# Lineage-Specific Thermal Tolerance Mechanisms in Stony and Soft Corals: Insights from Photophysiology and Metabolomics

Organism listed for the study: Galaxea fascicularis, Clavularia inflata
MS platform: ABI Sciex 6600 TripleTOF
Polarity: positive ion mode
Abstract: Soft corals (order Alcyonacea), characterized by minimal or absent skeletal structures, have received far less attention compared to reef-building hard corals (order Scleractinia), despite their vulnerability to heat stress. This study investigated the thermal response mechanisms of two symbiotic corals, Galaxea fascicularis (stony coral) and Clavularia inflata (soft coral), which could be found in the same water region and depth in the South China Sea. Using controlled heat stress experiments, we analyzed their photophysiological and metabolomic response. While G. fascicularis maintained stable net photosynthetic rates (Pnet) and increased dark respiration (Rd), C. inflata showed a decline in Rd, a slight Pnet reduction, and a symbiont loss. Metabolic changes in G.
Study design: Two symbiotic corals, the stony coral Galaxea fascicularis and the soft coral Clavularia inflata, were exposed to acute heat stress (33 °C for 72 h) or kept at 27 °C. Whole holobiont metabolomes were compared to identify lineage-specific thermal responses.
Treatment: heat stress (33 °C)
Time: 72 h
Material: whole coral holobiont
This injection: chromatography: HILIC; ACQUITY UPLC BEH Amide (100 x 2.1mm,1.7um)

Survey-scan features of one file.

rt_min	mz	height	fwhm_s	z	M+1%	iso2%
6.01	85.051	1.5e6	19	-	-	-
6.01	102.066	1.2e6	12	-	-	-
6.01	97.040	1.2e6	11	-	-	-
6.01	164.082	1.1e6	9	-	-	-
6.01	127.087	1.0e6	10	-	-	-
6.01	128.082	8.8e5	11	-	-	-
6.01	192.100	8.2e5	7	-	-	-
6.01	150.066	8.1e5	8	-	-	-
6.01	120.066	7.9e5	5	-	-	-
6.03	118.086	6.6e6	6	-	-	-
6.03	275.124	4.1e6	4	-	-	-
6.03	359.181	3.2e6	4	1	18	-
6.03	160.107	2.4e6	5	-	-	-
6.03	303.192	2.0e6	4	-	-	-
6.03	194.118	1.5e6	13	-	-	-
6.03	160.090	1.4e6	7	-	-	-
6.03	235.129	1.3e6	5	-	-	-
6.03	73.076	1.2e6	14	-	-	-
6.03	177.114	1.2e6	14	-	-	-
6.03	158.071	1.0e6	11	-	-	-
6.03	122.081	8.2e5	6	-	-	-
6.04	194.127	4.0e6	13	-	-	-
6.04	117.066	3.9e6	4	-	-	-
6.04	123.067	1.4e6	11	-	-	-
6.04	175.108	1.4e6	3	-	-	-
6.04	178.109	1.3e6	11	-	-	-
6.04	186.077	1.2e6	11	-	-	-
6.04	150.103	8.2e5	8	-	-	-
6.05	122.071	6.2e6	17	-	-	-
6.05	99.055	6.2e6	7	-	-	-
6.05	112.062	5.3e6	7	-	-	-
6.05	125.082	4.1e6	29	-	-	-
6.05	111.067	3.9e6	11	-	-	-
6.05	186.113	3.2e6	5	-	-	-
6.05	120.056	2.8e6	11	-	-	-
6.05	99.067	2.4e6	16	-	-	-
6.05	160.108	2.2e6	3	-	-	-
6.05	127.073	1.7e6	11	-	-	-
6.05	204.087	1.5e6	8	-	-	-
6.05	201.088	1.5e6	8	-	-	-
6.05	75.055	1.2e6	11	-	-	-
6.05	159.067	1.2e6	12	-	-	-
6.05	81.045	1.1e6	12	-	-	-
6.05	140.082	9.0e5	13	-	-	-
6.05	215.093	8.3e5	5	-	-	-
6.06	177.087	8.7e6	4	-	-	-
6.06	110.071	5.2e6	25	-	-	-
6.06	96.056	4.4e6	15	-	-	-
6.06	144.077	2.0e6	5	-	-	-
6.06	216.098	1.2e6	4	-	-	-
6.06	152.082	1.2e6	12	-	-	-
6.06	189.113	1.1e6	11	-	-	-
6.06	178.098	1.1e6	11	-	-	-
6.06	88.022	1.0e6	3	-	-	-
6.06	151.073	8.1e5	9	-	-	-
6.07	229.155	9.0e6	5	1	10	-
6.07	222.134	4.8e6	4	-	-	-
6.07	170.118	4.6e6	5	-	-	-
6.07	250.129	2.7e6	5	-	-	-
6.07	140.093	1.4e6	11	-	-	-
6.07	138.103	1.2e6	11	-	-	-
6.07	127.062	1.2e6	12	-	-	-
6.07	248.095	9.8e5	3	-	-	-
6.08	184.097	6.2e6	3	-	-	-
6.08	142.086	4.2e6	3	-	-	-
6.08	156.102	1.8e6	3	-	-	-
6.08	129.055	1.6e6	3	-	-	-
6.08	158.081	1.5e6	3	-	-	-
6.08	185.082	1.4e6	15	-	-	-
6.08	286.064	1.4e6	3	-	-	-
6.08	144.928	1.1e6	9	-	-	-
6.09	124.087	3.5e6	3	-	-	-
6.09	317.134	2.1e6	3	-	-	-
6.09	328.074	1.7e6	4	-	-	-
6.09	172.133	1.4e6	5	-	-	-
6.09	207.124	1.0e6	10	-	-	-
6.09	213.113	9.1e5	14	-	-	-
6.10	246.071	3.6e6	4	-	-	-
6.10	206.139	2.5e6	3	-	-	-
6.10	196.097	2.0e6	5	-	-	-
6.10	237.147	1.8e6	3	-	-	-
6.10	139.062	1.2e6	11	-	-	-
6.11	104.071	4.4e6	3	-	-	-
6.11	86.060	2.6e6	19	-	-	-
6.11	189.123	2.0e6	3	-	-	-
6.11	132.077	1.6e6	10	-	-	-
6.11	304.176	1.5e6	3	-	-	-
6.12	182.079	5.6e6	8	-	-	-
6.12	223.019	3.3e6	3	-	-	-
6.12	245.001	2.7e6	3	-	-	-
6.12	262.981	2.6e6	18	-	-	-
6.12	327.004	1.3e6	3	-	-	-
6.12	350.965	1.0e6	3	-	-	-
6.14	184.133	4.4e6	4	-	-	-
6.14	329.007	4.0e6	41	-	-	-
6.15	168.946	1.1e7	9	-	-	-
6.15	208.939	5.2e6	9	-	-	-
6.15	1049.647	3.5e6	8	-	-	-
6.15	344.985	2.9e6	11	-	-	-
6.15	1188.596	2.0e6	9	-	-	-
